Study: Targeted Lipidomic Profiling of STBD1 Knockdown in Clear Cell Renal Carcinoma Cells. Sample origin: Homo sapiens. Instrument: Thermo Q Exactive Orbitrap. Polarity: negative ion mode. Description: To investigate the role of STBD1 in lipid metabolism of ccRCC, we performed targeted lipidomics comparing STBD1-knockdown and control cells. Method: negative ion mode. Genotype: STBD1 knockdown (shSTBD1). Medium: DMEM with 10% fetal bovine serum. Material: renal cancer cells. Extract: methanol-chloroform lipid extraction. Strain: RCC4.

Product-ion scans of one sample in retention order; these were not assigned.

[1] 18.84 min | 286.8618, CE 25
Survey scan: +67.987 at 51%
92.9267 100
97.4792 9
102.9555 10
124.5819 6
212.4390 6

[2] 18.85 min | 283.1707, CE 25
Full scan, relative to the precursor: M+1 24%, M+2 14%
155.9516 12
163.1124 25
283.1673 100

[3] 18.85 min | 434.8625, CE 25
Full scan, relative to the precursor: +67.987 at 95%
94.9230 100
104.9525 53
132.1767 22
230.9009 31

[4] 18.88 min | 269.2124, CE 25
92.9268 35
94.9233 26
128.9439 6
149.0962 10
150.8859 6
152.8833 10
173.9791 5
267.2069 6
269.2126 100

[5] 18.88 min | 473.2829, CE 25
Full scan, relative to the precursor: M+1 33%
76.5162 7
77.2507 8
95.3161 7
97.4751 8
100.5779 7
107.4881 7
128.5835 7
167.5469 7
473.2820 100

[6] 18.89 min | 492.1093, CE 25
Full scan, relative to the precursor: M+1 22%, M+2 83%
92.8935 6
189.0065 6
220.8523 27
345.7817 7
456.1325 100
492.1081 33

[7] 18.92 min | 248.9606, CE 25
112.9843 100

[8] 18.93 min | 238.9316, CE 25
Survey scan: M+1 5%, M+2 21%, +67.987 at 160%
102.9556 100
112.9843 10
195.1389 7

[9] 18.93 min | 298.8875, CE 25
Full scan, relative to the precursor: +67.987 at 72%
94.9237 100
96.0002 6
101.8969 8
102.9553 22
104.9525 14
150.0177 7
227.0102 7
262.8941 11
292.3250 7

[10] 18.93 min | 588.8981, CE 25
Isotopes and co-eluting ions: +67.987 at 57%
98.8612 31
100.0225 31
112.9840 88
180.9723 37
232.1793 36
248.9604 62
366.0272 36
579.2565 100

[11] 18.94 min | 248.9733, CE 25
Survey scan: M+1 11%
112.9844 2
248.9731 100

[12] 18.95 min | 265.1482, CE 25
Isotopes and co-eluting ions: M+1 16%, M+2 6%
82.8027 4
91.8524 3
96.9584 10
97.4757 3
240.0942 3
265.1478 100

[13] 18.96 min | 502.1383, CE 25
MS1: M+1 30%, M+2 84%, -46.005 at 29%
109.0707 13
111.8964 13
220.8533 32
456.1332 100

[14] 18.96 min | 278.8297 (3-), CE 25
83.0624 19
92.9268 100
94.8815 18
94.9238 99
97.4785 27
152.8833 28
210.8413 37
579.1564 19
579.2369 63
742.3420 19

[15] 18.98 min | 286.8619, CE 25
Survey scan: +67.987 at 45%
92.9267 100
102.9553 10
160.9153 6
181.2072 5

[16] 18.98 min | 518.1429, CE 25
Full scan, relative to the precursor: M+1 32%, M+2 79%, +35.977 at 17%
119.9460 31
128.0394 27
300.2925 33
377.2377 30
409.1371 100
459.6633 31
479.0429 38
482.1646 62

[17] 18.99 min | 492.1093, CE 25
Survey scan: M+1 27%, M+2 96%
121.9434 5
220.8538 23
320.2437 5
381.1074 6
383.1033 8
456.1328 100
492.1094 36

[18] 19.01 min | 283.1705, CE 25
107.0486 17
163.1120 25
283.1665 100

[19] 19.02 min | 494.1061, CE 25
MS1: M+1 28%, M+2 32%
202.8459 8
220.8532 15
222.8494 22
239.2715 10
265.0696 8
456.1329 56
458.1285 100
494.1069 63

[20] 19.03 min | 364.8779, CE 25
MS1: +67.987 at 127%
87.4933 13
92.9265 100
102.9552 42
128.3713 10
228.9021 22
244.4205 11
250.5531 13

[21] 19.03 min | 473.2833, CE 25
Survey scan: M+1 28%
84.9868 7
107.0526 6
163.1986 6
301.1725 7
351.0063 8
473.2814 100

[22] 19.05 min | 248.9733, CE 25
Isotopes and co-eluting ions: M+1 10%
112.9843 2
248.9731 100

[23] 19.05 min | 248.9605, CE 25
112.9844 100

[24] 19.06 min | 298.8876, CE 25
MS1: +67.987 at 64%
94.9236 100
102.9550 24
104.9520 26
139.0768 7
252.8132 9
256.8947 9
262.8936 10
290.2129 9

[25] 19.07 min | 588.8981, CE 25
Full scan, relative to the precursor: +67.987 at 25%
112.9844 100
132.1580 19
180.9720 21
195.7912 22
248.9599 55
326.1848 20
408.3099 19
579.1688 50
579.2650 31

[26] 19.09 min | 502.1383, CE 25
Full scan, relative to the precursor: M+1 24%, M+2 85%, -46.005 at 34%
101.0292 9
220.8527 25
456.1322 100
471.4573 10

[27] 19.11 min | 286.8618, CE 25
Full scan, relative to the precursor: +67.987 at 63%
92.9266 100
102.9553 8
139.1130 5
150.9457 6

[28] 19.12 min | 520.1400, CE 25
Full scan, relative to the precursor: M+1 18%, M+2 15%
268.8011 74
350.6826 68
411.1369 100
415.7863 76

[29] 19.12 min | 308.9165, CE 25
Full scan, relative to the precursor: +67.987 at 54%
104.9525 100
112.9842 22
220.8529 30

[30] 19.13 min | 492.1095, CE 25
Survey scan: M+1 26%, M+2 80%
96.1073 4
119.9458 4
169.1107 4
220.8523 25
348.1732 5
381.1061 5
383.1031 15
456.1330 100
492.1064 33
